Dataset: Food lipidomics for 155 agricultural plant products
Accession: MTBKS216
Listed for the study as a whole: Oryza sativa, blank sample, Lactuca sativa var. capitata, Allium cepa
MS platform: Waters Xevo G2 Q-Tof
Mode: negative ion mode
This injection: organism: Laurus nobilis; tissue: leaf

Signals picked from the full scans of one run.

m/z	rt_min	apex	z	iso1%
803.605	5.14	6.8e2	-	-
724.542	5.14	4.8e2	-	-
763.611	5.14	3.9e2	-	-
846.705	5.14	2.2e2	-	-
697.484	5.14	7.7e2	-	-
987.507	5.14	6.8e2	-	-
734.483	5.14	3.9e2	-	-
729.412	5.14	2.2e2	-	-
859.625	5.14	2.0e2	-	-
868.610	5.15	8.4e2	-	-
567.416	5.15	7.4e2	-	-
674.483	5.15	5.9e2	-	-
322.718	5.15	4.6e2	-	-
857.614	5.15	4.0e2	-	-
769.419	5.15	3.9e2	-	-
600.534	5.15	3.2e2	-	-
136.050	5.15	2.4e2	-	-
802.609	5.15	7.0e2	-	-
764.604	5.15	6.0e2	-	-
767.634	5.16	3.1e2	-	-
568.432	5.16	1.9e2	-	-
856.611	5.16	8.2e2	-	-
191.020	5.16	7.2e2	-	-
533.449	5.16	5.3e2	-	-
870.616	5.16	3.8e2	-	-
883.543	5.16	7.1e2	-	-
732.449	5.16	4.5e2	-	-
698.593	5.17	8.5e2	-	-
764.618	5.17	7.7e2	-	-
688.570	5.17	2.1e2	-	-
1023.523	5.19	4.4e2	-	-
199.805	5.22	7.8e2	-	-
195.813	5.22	7.6e2	-	-
1010.473	5.22	4.3e2	-	-
134.897	5.25	8.6e2	-	-
1001.569	5.25	7.0e2	-	-
1037.467	5.25	6.3e2	-	-
985.558	5.25	5.9e2	-	-
1071.390	5.25	5.3e2	-	-
982.544	5.25	5.1e2	-	-
1055.559	5.25	5.0e2	-	-
983.532	5.25	3.2e2	-	-
1073.398	5.28	6.1e2	-	-
1049.528	5.28	5.7e2	-	-
1097.495	5.28	4.4e2	-	-
1009.552	5.28	3.5e2	-	-
1096.482	5.28	3.3e2	-	-
162.841	5.28	2.5e2	-	-
1027.549	5.31	7.0e2	-	-
979.550	5.31	7.0e2	1	61
996.549	5.31	3.8e2	-	-
1029.566	5.31	3.2e2	-	-
1033.578	5.31	2.7e2	-	-
1015.562	5.32	6.8e2	-	-
1012.563	5.32	5.8e2	-	-
1045.718	5.32	3.4e2	-	-
257.821	5.32	3.0e2	-	-
144.877	5.33	3.4e2	-	-
160.840	5.33	1.9e2	-	-
906.668	5.35	5.8e2	-	-
883.535	5.35	3.8e2	-	-
142.882	5.35	3.4e2	-	-
697.485	5.36	8.2e2	1	36
672.468	5.36	6.6e2	-	-
782.612	5.36	3.2e2	-	-
1026.553	5.36	2.0e2	-	-
764.606	5.37	3.6e2	-	-
543.458	5.37	2.8e2	-	-
134.892	5.37	2.5e2	-	-
674.487	5.38	7.7e2	-	-
804.576	5.38	2.9e2	-	-
700.611	5.38	5.8e2	-	-
781.626	5.38	5.3e2	-	-
815.585	5.38	3.5e2	-	-
542.471	5.38	3.5e2	-	-
136.054	5.38	1.9e2	-	-
856.609	5.39	7.9e2	-	-
200.861	5.39	4.3e2	-	-
111.010	5.39	4.0e2	-	-
691.585	5.39	2.3e2	-	-
690.590	5.39	6.5e2	-	-
997.560	5.39	4.2e2	-	-
257.818	5.40	6.6e2	-	-
857.624	5.40	3.7e2	-	-
978.556	5.40	2.0e2	-	-
928.531	5.40	4.2e2	-	-
796.579	5.40	3.7e2	-	-
819.606	5.40	3.4e2	-	-
479.452	5.40	7.5e2	-	-
872.687	5.40	6.4e2	-	-
827.611	5.40	5.8e2	-	-
732.439	5.40	4.2e2	-	-
781.609	5.41	4.8e2	-	-
120.058	5.41	2.0e2	-	-
195.815	5.41	5.7e2	-	-
974.740	5.41	4.8e2	-	-
769.439	5.41	2.8e2	-	-
670.461	5.42	8.2e2	-	-
729.602	5.42	6.9e2	-	-
922.644	5.42	4.8e2	-	-
